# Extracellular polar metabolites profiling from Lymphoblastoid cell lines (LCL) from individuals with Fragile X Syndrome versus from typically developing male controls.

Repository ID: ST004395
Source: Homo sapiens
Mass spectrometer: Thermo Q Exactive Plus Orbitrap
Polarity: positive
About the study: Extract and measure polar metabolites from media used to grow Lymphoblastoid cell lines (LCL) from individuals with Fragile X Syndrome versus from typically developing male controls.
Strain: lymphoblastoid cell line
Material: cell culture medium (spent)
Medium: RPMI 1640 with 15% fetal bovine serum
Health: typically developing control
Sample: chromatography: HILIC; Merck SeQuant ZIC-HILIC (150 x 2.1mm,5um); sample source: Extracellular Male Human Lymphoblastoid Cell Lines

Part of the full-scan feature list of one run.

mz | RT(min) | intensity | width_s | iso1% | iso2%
148.052 | 8.71 | 1.3e5 | 11 | - | -
201.017 | 8.71 | 1.3e5 | 11 | - | -
381.030 | 8.71 | 1.2e5 | 14 | - | -
257.128 | 8.71 | 1.2e5 | 48 | - | -
82.053 | 8.71 | 1.2e5 | 23 | - | -
140.070 | 8.71 | 8.5e4 | 17 | - | -
164.128 | 8.71 | 8.4e4 | 52 | - | -
396.992 | 8.71 | 7.8e4 | 9 | - | -
383.040 | 8.71 | 7.8e4 | 13 | - | -
358.015 | 8.71 | 6.8e4 | 11 | - | -
247.002 | 8.71 | 6.5e4 | 9 | - | -
219.097 | 8.71 | 6.4e4 | 14 | - | -
163.133 | 8.71 | 6.0e4 | 42 | - | -
76.040 | 8.73 | 3.5e5 | 13 | - | -
317.082 | 8.73 | 3.5e5 | 14 | - | -
85.029 | 8.73 | 2.5e5 | 13 | - | -
203.114 | 8.73 | 1.8e5 | 14 | - | -
361.058 | 8.73 | 1.7e5 | 14 | - | -
299.036 | 8.73 | 1.3e5 | 10 | - | -
145.097 | 8.73 | 1.0e5 | 20 | - | -
374.012 | 8.73 | 1.0e5 | 11 | - | -
155.081 | 8.73 | 6.4e4 | 19 | - | -
112.051 | 8.73 | 6.1e4 | 68 | - | -
212.084 | 8.73 | 6.0e4 | 14 | - | -
243.074 | 8.73 | 5.8e4 | 6 | - | -
204.134 | 8.75 | 3.0e5 | 13 | - | -
131.034 | 8.75 | 2.5e5 | 13 | - | -
149.057 | 8.75 | 2.4e5 | 11 | - | -
130.046 | 8.75 | 2.0e5 | 13 | - | -
359.049 | 8.75 | 1.7e5 | 13 | - | -
238.045 | 8.75 | 1.4e5 | 11 | - | -
912.863 | 8.75 | 1.2e5 | 16 | - | -
245.006 | 8.75 | 1.2e5 | 14 | - | -
150.076 | 8.75 | 1.1e5 | 11 | - | -
367.164 | 8.75 | 8.2e4 | 26 | - | -
130.061 | 8.75 | 6.8e4 | 9 | - | -
213.094 | 8.75 | 5.4e4 | 13 | - | -
122.081 | 8.78 | 2.6e5 | 85 | - | -
868.366 | 8.78 | 2.4e5 | 16 | 46 | -
84.042 | 8.78 | 1.3e5 | 7 | - | -
318.129 | 8.78 | 9.9e4 | 22 | - | -
84.048 | 8.78 | 9.4e4 | 7 | - | -
235.128 | 8.78 | 9.0e4 | 11 | - | -
226.037 | 8.78 | 8.0e4 | 10 | - | -
101.035 | 8.78 | 6.9e4 | 6 | - | -
83.022 | 8.80 | 2.4e5 | 13 | - | -
156.084 | 8.80 | 1.8e5 | 17 | - | -
216.063 | 8.80 | 1.7e5 | 13 | - | -
329.148 | 8.80 | 1.3e5 | 11 | - | -
285.119 | 8.80 | 9.6e4 | 12 | - | -
156.042 | 8.80 | 8.1e4 | 40 | - | -
263.073 | 8.80 | 7.0e4 | 10 | - | -
129.055 | 8.80 | 6.6e4 | 66 | - | -
122.097 | 8.80 | 6.3e4 | 77 | - | -
128.107 | 8.80 | 6.2e4 | 72 | - | -
170.081 | 8.80 | 6.0e4 | 22 | - | -
142.050 | 8.80 | 5.0e4 | 14 | - | -
177.062 | 8.83 | 4.0e5 | 14 | - | -
358.999 | 8.83 | 2.3e5 | 9 | - | -
114.055 | 8.83 | 2.2e5 | 17 | - | -
337.017 | 8.83 | 2.2e5 | 10 | - | -
164.092 | 8.83 | 1.8e5 | 14 | - | -
215.114 | 8.83 | 1.4e5 | 14 | - | -
133.097 | 8.83 | 1.4e5 | 17 | - | -
141.983 | 8.83 | 1.3e5 | 22 | - | -
134.056 | 8.83 | 1.3e5 | 12 | - | -
215.017 | 8.83 | 1.3e5 | 13 | - | -
876.878 | 8.83 | 9.5e4 | 16 | - | -
337.196 | 8.83 | 8.1e4 | 10 | - | -
360.994 | 8.83 | 7.7e4 | 7 | - | -
100.051 | 8.83 | 7.5e4 | 42 | - | -
221.025 | 8.85 | 2.0e5 | 16 | - | -
139.011 | 8.85 | 1.6e5 | 14 | - | -
141.066 | 8.85 | 1.0e5 | 22 | - | -
325.049 | 8.85 | 9.0e4 | 7 | - | -
139.086 | 8.85 | 7.7e4 | 81 | - | -
181.014 | 8.85 | 7.2e4 | 27 | - | -
295.007 | 8.85 | 6.1e4 | 9 | - | -
115.087 | 8.87 | 3.5e5 | 14 | - | -
272.017 | 8.87 | 1.2e5 | 13 | - | -
130.097 | 8.87 | 1.0e5 | 17 | - | -
200.103 | 8.87 | 6.9e4 | 16 | - | -
347.043 | 8.87 | 6.5e4 | 9 | - | -
338.014 | 8.87 | 6.3e4 | 6 | - | -
179.126 | 8.87 | 5.7e4 | 29 | - | -
230.991 | 8.90 | 3.5e5 | 16 | - | -
144.065 | 8.90 | 3.5e5 | 16 | - | -
220.067 | 8.90 | 1.8e5 | 12 | - | -
160.073 | 8.90 | 9.5e4 | 13 | - | -
259.140 | 8.90 | 9.0e4 | 14 | - | -
181.097 | 8.90 | 6.3e4 | 23 | - | -
172.097 | 8.90 | 5.6e4 | 62 | - | -
123.092 | 8.90 | 5.3e4 | 26 | - | -
71.050 | 8.90 | 5.2e4 | 49 | - | -
185.983 | 8.90 | 3.5e4 | 7 | - | -
228.027 | 8.92 | 3.0e5 | 14 | - | -
188.996 | 8.92 | 1.4e5 | 14 | - | -
232.986 | 8.92 | 1.4e5 | 14 | - | -
227.010 | 8.92 | 1.4e5 | 13 | - | -
231.989 | 8.92 | 7.7e4 | 13 | - | -
